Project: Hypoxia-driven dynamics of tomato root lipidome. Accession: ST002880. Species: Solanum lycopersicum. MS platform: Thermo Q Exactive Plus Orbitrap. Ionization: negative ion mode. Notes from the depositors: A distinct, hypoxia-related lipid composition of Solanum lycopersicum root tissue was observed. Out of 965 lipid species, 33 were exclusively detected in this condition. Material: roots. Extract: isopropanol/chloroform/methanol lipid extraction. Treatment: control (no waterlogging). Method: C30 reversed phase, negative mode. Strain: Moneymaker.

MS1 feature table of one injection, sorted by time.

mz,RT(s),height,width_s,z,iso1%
384.2028,69,2.2e5,13,-,-
207.1021,71,8.5e5,11,-,-
331.1764,71,8.2e5,9,-,-
303.1174,71,8.0e5,20,-,-
315.1179,71,6.7e5,8,-,-
438.0988,71,5.7e5,6,-,-
399.2391,71,5.6e5,9,-,-
319.1917,71,5.2e5,9,-,-
497.2483,71,5.0e5,8,1,43
493.3174,71,5.0e5,6,-,-
453.1596,71,4.9e5,5,-,-
257.1758,71,4.7e5,6,-,-
381.0851,71,4.6e5,8,-,-
499.2279,71,3.8e5,13,-,-
209.1178,71,3.3e5,5,-,-
605.2913,71,3.3e5,6,-,-
487.2279,71,3.2e5,11,-,-
353.2337,71,3.2e5,11,-,-
287.2232,71,3.0e5,9,-,-
369.1646,71,3.0e5,6,-,-
331.1491,71,3.0e5,8,-,-
224.0925,71,2.7e5,5,-,-
473.2121,71,2.5e5,8,-,-
287.1227,71,2.4e5,11,-,-
469.2168,71,2.4e5,11,-,-
439.2064,71,2.4e5,8,-,-
382.2602,71,2.3e5,25,-,-
281.1761,71,2.2e5,16,-,-
367.2124,72,7.6e5,13,-,-
313.1660,72,7.4e5,11,-,-
122.8969,72,7.3e5,9,-,-
195.1384,72,6.9e5,9,-,-
295.1917,72,6.9e5,16,-,-
201.1490,72,6.6e5,9,-,-
194.0815,72,6.5e5,5,-,-
313.2387,72,6.1e5,8,-,-
483.2329,72,5.7e5,8,-,-
501.2434,72,5.6e5,11,-,-
191.0277,72,3.9e5,32,-,-
335.2230,72,3.7e5,8,-,-
211.1336,72,3.4e5,13,-,-
355.1123,72,3.3e5,13,-,-
473.2482,72,3.2e5,9,-,-
303.1969,72,3.0e5,9,-,-
465.2860,72,2.5e5,13,-,-
271.1916,72,2.2e5,8,-,-
366.0843,74,5.1e5,5,-,-
447.2754,74,4.6e5,5,-,-
338.1335,74,2.7e5,14,-,-
637.3335,74,2.5e5,8,-,-
383.1795,74,2.2e5,9,-,-
215.1648,74,2.1e5,30,-,-
395.9574,74,1.9e5,9,-,-
301.1658,75,6.3e5,21,-,-
299.2229,75,3.8e5,6,-,-
431.8960,75,2.4e5,6,-,-
341.1792,75,1.7e5,11,-,-
341.9836,75,1.5e5,11,-,-
327.1176,77,5.0e5,30,-,-
239.0672,77,4.8e5,22,-,-
255.1602,77,4.8e5,28,-,-
347.0896,77,1.9e5,6,-,-
243.0330,77,1.6e5,6,-,-
439.9281,77,1.4e5,8,-,-
100.9245,79,5.6e5,44,-,-
159.9381,79,1.5e5,30,-,-
162.8925,79,1.2e5,29,-,-
493.2537,79,9.3e4,8,-,-
688.3713,80,4.7e5,8,-,-
660.3428,80,3.3e5,22,-,-
545.2055,80,2.8e5,10,-,-
138.0266,80,1.4e5,14,-,-
540.1173,80,1.3e5,8,-,-
389.1156,80,1.3e5,13,-,-
144.9282,80,1.1e5,14,-,-
220.8771,80,1.0e5,11,-,-
441.1771,82,1.8e5,29,-,-
497.1211,82,1.8e5,17,-,-
369.1534,82,1.1e5,13,-,-
239.1651,82,9.1e4,22,-,-
129.9351,82,9.0e4,38,-,-
477.2218,83,7.9e5,10,1,31
415.2704,83,7.8e5,33,-,-
503.3383,83,2.4e5,13,1,45
505.2747,83,2.4e5,10,1,33
707.3767,83,1.9e5,6,-,-
342.0200,83,1.4e5,19,-,-
452.1552,83,1.2e5,24,-,-
112.9805,83,1.1e5,22,-,-
438.1353,83,1.1e5,14,-,-
253.1808,83,1.1e5,17,-,-
147.9201,85,3.3e5,318,-,-
337.1385,85,2.0e5,21,-,-
267.1968,85,2.0e5,19,-,-
194.9292,85,1.4e5,54,-,-
181.1140,85,1.4e5,6,-,-
403.1311,85,1.4e5,19,-,-
258.0566,85,1.3e5,17,-,-
303.0480,85,9.7e4,13,-,-
512.1919,87,3.1e5,17,-,-
277.1446,87,2.9e5,10,-,-
487.2649,87,2.3e5,11,1,38
277.9460,87,2.1e5,123,-,-
709.3722,87,2.1e5,10,-,-
389.1908,87,1.6e5,29,-,-
157.1224,87,1.4e5,14,-,-
165.9855,87,1.2e5,24,-,-
373.1594,87,1.1e5,27,-,-
225.0336,87,8.5e4,45,-,-
146.9223,88,4.5e5,128,-,-
237.1495,88,3.7e5,21,-,-
229.1807,88,1.3e5,43,-,-
115.9609,88,1.0e5,17,-,-
112.9450,88,9.1e4,57,-,-
424.9846,90,2.7e5,11,-,-
427.9295,90,1.3e5,8,-,-
519.1262,90,1.3e5,16,-,-
484.2356,90,1.3e5,30,-,-
706.3639,90,1.1e5,21,-,-
594.1600,90,9.1e4,6,-,-
432.9776,90,7.9e4,18,-,-
485.0417,91,6.4e5,26,1,28
257.0487,91,6.3e5,17,-,-
591.2141,91,4.7e5,13,1,37
290.1417,91,4.0e5,22,-,-
483.2657,91,3.4e5,10,1,27
339.0380,91,2.0e5,27,-,-
416.3217,91,1.7e5,10,-,-
431.2650,91,1.3e5,16,-,-
661.3462,91,1.3e5,16,-,-
144.9281,91,1.1e5,37,-,-
267.1533,91,9.8e4,11,-,-
439.0518,93,8.1e5,37,1,21
302.0465,93,5.0e5,19,-,-
315.2543,93,2.2e5,30,-,-
357.0311,93,2.1e5,13,-,-
463.1633,93,1.5e5,29,-,-
637.2354,93,1.2e5,29,-,-
291.1341,93,1.1e5,18,-,-
313.1383,93,8.4e4,14,-,-
423.1485,94,6.5e5,21,1,24
282.0166,94,1.9e5,27,-,-
421.2268,96,4.4e5,11,1,19
359.9768,96,2.7e5,11,-,-
115.9150,96,1.7e5,24,-,-
512.2960,96,1.1e5,37,-,-
754.4025,96,1.1e5,16,-,-
503.2594,96,1.0e5,30,-,-
262.9588,96,9.3e4,13,-,-
559.2206,96,8.0e4,30,-,-
369.2285,98,8.3e5,30,1,23
432.1294,98,2.8e5,19,-,-
144.9162,98,1.2e5,26,-,-
718.4171,98,9.8e4,10,-,-
325.0390,98,9.1e4,22,-,-
479.2838,98,8.5e4,13,-,-
481.2022,98,8.0e4,6,-,-
466.0617,98,7.9e4,13,-,-
393.1375,98,7.9e4,13,-,-
131.0601,99,4.4e5,24,-,-
316.9502,99,1.3e5,18,-,-
417.2284,99,9.8e4,25,-,-
316.0622,101,2.5e5,19,-,-
115.9150,101,1.9e5,22,-,-
317.1136,101,1.9e5,13,-,-
416.2738,101,1.7e5,33,-,-
317.3141,101,1.2e5,18,-,-
417.0583,101,1.0e5,18,-,-
507.2714,101,9.2e4,32,-,-
472.2167,101,8.6e4,30,-,-
159.8929,101,7.8e4,27,-,-
585.2101,102,1.0e5,30,-,-
474.2323,102,9.8e4,13,-,-
629.3089,102,7.9e4,18,-,-
477.1159,104,5.4e5,21,1,40
562.3153,104,4.2e5,30,-,-
474.2631,104,3.7e5,27,-,-
301.1381,104,3.1e5,30,-,-
378.1205,104,2.0e5,24,-,-
312.9710,104,1.6e5,24,-,-
355.2282,104,1.4e5,27,-,-
158.9102,104,1.2e5,33,-,-
346.9450,104,1.1e5,19,-,-
220.0627,104,1.0e5,19,-,-
116.9313,104,9.0e4,38,-,-
459.1965,104,8.7e4,24,-,-
325.2387,106,3.4e5,27,-,-
271.0646,106,2.7e5,19,-,-
292.2037,106,2.0e5,21,-,-
225.0717,106,1.8e5,22,-,-
341.2124,106,1.4e5,11,-,-
281.1760,106,1.3e5,22,-,-
316.9465,106,1.0e5,18,-,-
162.0190,106,9.6e4,24,-,-
357.2076,106,8.7e4,35,-,-
445.1963,106,8.5e4,26,-,-
515.2375,106,8.4e4,10,-,-
211.0971,106,8.4e4,72,-,-
396.2548,107,1.5e5,14,1,37
611.3194,107,1.2e5,6,-,-
539.2199,107,9.2e4,30,-,-
335.2231,107,8.9e4,30,-,-
615.3319,107,8.0e4,19,-,-
441.2529,109,6.2e5,37,1,26
563.3191,109,1.5e5,35,-,-
625.2314,109,1.1e5,29,-,-
547.1579,109,9.4e4,22,-,-
330.1366,109,8.7e4,27,-,-
509.2479,109,8.2e4,26,-,-
279.1635,109,7.9e4,18,-,-
291.2002,110,7.7e5,40,-,-
415.3179,110,4.3e5,29,-,-
464.2459,110,1.9e5,30,-,-
327.1804,110,1.8e5,40,-,-
599.3394,110,1.3e5,29,-,-
387.2186,110,1.3e5,34,-,-
327.1902,110,1.1e5,18,-,-
101.9323,112,8.6e5,52,-,-
403.2061,112,4.1e5,26,1,22
315.1540,112,3.0e5,24,1,21
358.9766,112,2.3e5,26,-,-
249.1495,112,1.5e5,29,-,-
158.9675,112,1.2e5,6,-,-
165.0399,112,1.2e5,35,-,-
353.1696,112,1.2e5,22,-,-
159.0402,112,1.1e5,14,-,-
415.1975,112,9.5e4,21,-,-
194.0147,112,9.0e4,30,-,-
402.0777,112,8.8e4,14,-,-
116.9222,112,8.6e4,35,-,-
409.2387,114,2.6e5,21,1,28
483.2059,114,2.6e5,14,1,38
439.2425,114,2.3e5,22,1,38
437.2152,114,2.0e5,11,-,-
115.9230,114,1.7e5,88,-,-
467.1107,114,1.5e5,21,-,-
523.3001,114,1.1e5,34,-,-
239.0874,114,9.7e4,24,-,-
306.1531,114,8.9e4,19,-,-
349.1593,115,4.5e5,21,1,28
501.0999,115,3.3e5,35,-,-
360.9735,115,2.4e5,26,-,-
380.0933,115,1.7e5,21,-,-
158.9676,115,1.4e5,42,-,-
435.2754,115,1.1e5,29,-,-
403.0796,115,1.0e5,18,-,-
362.9707,115,9.6e4,21,-,-
357.1282,115,8.7e4,24,-,-
478.2093,117,3.4e5,16,1,27
463.1368,117,3.4e5,22,1,34
344.0786,117,3.2e5,29,-,-
452.0933,117,1.2e5,30,-,-
314.9682,117,1.2e5,26,-,-
415.1856,117,1.1e5,26,-,-
417.1469,118,5.9e5,24,1,26
291.1605,118,5.9e5,27,1,18
387.1756,118,3.0e5,26,-,-
424.2486,118,8.2e4,18,-,-
221.1543,120,4.8e5,22,1,16
423.2116,120,2.1e5,32,1,21
527.1832,120,1.5e5,22,-,-
502.1030,120,1.3e5,19,-,-
144.9278,120,1.3e5,45,-,-
182.9879,120,1.0e5,45,-,-
599.3889,120,9.2e4,18,-,-
116.9312,120,9.0e4,45,-,-
440.1511,122,4.3e5,32,1,37
395.1536,122,4.0e5,30,1,31
288.9412,122,1.0e5,11,-,-
457.2535,122,8.8e4,50,-,-
146.0474,122,8.4e4,21,-,-
389.1461,122,7.9e4,18,-,-
384.2264,123,3.2e5,30,-,-
394.1455,123,2.9e5,29,-,-
115.9151,123,1.9e5,24,-,-
151.9879,123,1.3e5,141,-,-
331.1489,123,1.2e5,26,-,-
581.3697,123,1.0e5,18,-,-
286.9441,123,9.9e4,19,-,-
320.2232,123,9.4e4,24,-,-
567.3261,125,1.9e5,37,1,34
504.0455,125,1.5e5,26,1,41
144.9164,125,1.2e5,24,-,-
144.9788,125,1.1e5,62,-,-
561.3794,125,8.1e4,30,-,-
463.2428,126,5.9e5,30,-,-
283.0008,126,3.5e5,16,1,15
479.2836,126,1.2e5,11,-,-
573.1735,126,1.2e5,30,-,-
190.9276,128,2.7e5,184,-,-
342.2368,128,1.1e5,32,-,-
431.2377,130,2.6e5,35,1,29
367.1846,130,1.0e5,13,-,-
305.2158,131,3.8e5,42,1,21
627.2462,131,1.5e5,62,-,-
566.3371,131,1.4e5,34,-,-
369.2433,131,1.3e5,30,-,-
194.0816,131,8.1e4,67,-,-
364.2861,131,7.9e4,45,-,-
431.1623,133,7.2e5,24,1,32
478.1545,133,1.2e5,24,-,-
759.4447,133,9.9e4,10,-,-
499.2964,133,8.0e4,24,-,-
115.9233,134,2.1e5,98,-,-
397.2386,134,2.1e5,13,1,22
461.0031,134,2.0e5,27,1,24
295.1751,134,1.8e5,13,-,-
529.1899,134,1.6e5,29,-,-
341.1332,134,1.5e5,26,-,-
112.9883,134,1.0e5,30,-,-
611.3563,134,9.4e4,8,-,-
158.9826,134,8.4e4,14,-,-
326.1879,136,6.5e5,40,-,-
526.3150,136,2.1e5,32,-,-
438.1352,136,8.2e4,29,-,-
130.9278,138,4.8e5,86,-,-
549.3160,138,3.9e5,24,1,34
322.2389,138,2.1e5,26,-,-
629.2632,138,1.4e5,46,-,-
364.1785,138,1.2e5,24,-,-
595.3217,138,1.0e5,42,-,-
458.2851,138,9.7e4,29,-,-
158.9675,138,9.1e4,37,-,-
599.1732,138,8.1e4,14,-,-
135.8936,138,8.0e4,59,-,-
115.9151,139,2.0e5,19,-,-
529.3047,139,1.9e5,18,1,34
320.1687,139,1.1e5,24,-,-
144.9176,139,9.3e4,10,-,-
129.9351,139,8.9e4,30,-,-
449.1479,141,3.0e5,26,1,31
115.9607,141,1.5e5,14,-,-
112.9802,141,9.8e4,38,-,-
381.2010,142,7.0e5,27,1,23
438.2628,142,2.5e5,24,-,-
197.8559,142,8.3e4,53,-,-
355.1851,142,8.2e4,27,-,-
573.3314,144,1.0e5,18,-,-
388.2706,146,1.9e5,18,1,27
495.1938,146,1.1e5,27,-,-
116.9315,146,9.4e4,29,-,-
363.1751,147,5.2e5,26,-,-
477.1524,147,4.6e5,24,-,-
297.2437,147,2.4e5,27,-,-
243.1965,147,1.3e5,64,-,-
417.0947,147,8.6e4,26,-,-
511.2637,149,8.5e5,29,1,33
502.2062,149,7.5e5,34,1,34
571.2888,149,2.8e5,21,1,23
490.2096,149,1.8e5,30,1,33
293.1760,150,4.3e5,62,-,-
579.2513,152,7.8e5,30,1,35
511.1881,152,1.8e5,26,-,-
565.1836,152,1.3e5,29,1,50
513.2426,152,1.2e5,30,-,-
807.4022,152,8.5e4,13,1,58
467.2382,154,8.8e5,29,1,33
369.2072,154,8.1e5,30,1,28
559.2848,154,1.3e5,26,-,-
116.9230,154,1.1e5,26,-,-
131.0601,155,3.9e5,51,-,-
475.0266,155,2.7e5,32,-,-
483.2002,155,1.8e5,29,1,37
485.2157,155,1.0e5,27,-,-
112.9808,155,7.8e4,13,-,-
433.2266,157,1.1e5,42,-,-
371.2230,158,7.5e5,27,1,27
134.8934,158,4.2e5,6,-,-
435.2541,158,8.3e4,11,-,-
467.2056,160,1.7e5,27,-,-
283.1705,160,1.7e5,22,-,-
374.3278,162,7.0e5,19,1,23
353.2351,162,1.8e5,29,-,-
177.0909,162,8.5e4,26,-,-
474.0234,163,8.5e5,32,-,-
115.9153,163,1.9e5,37,-,-
476.0185,163,1.7e5,30,-,-
513.1952,163,1.4e5,13,-,-
367.2280,163,1.3e5,18,-,-
352.9950,163,9.6e4,14,-,-
344.0786,165,2.9e5,26,1,25
163.1116,165,1.8e5,27,-,-
269.2125,165,1.5e5,30,-,-
353.2308,165,1.2e5,16,-,-
492.9752,166,3.3e5,11,1,27
330.9501,166,9.2e4,26,-,-
264.1608,166,8.4e4,11,-,-
101.9227,168,2.3e5,131,-,-
367.1848,168,2.1e5,18,-,-
144.9282,168,1.4e5,43,-,-
344.0934,170,6.7e5,21,1,19
481.2501,170,3.8e5,11,1,28
411.2544,170,3.4e5,14,1,29
483.2738,170,3.3e5,13,1,25
181.9731,170,2.6e5,21,-,-
464.1362,170,2.1e5,11,1,42
319.2313,170,2.0e5,19,-,-
325.0779,170,1.3e5,13,-,-
219.8783,170,8.5e4,32,-,-
114.9327,171,8.7e5,244,-,-
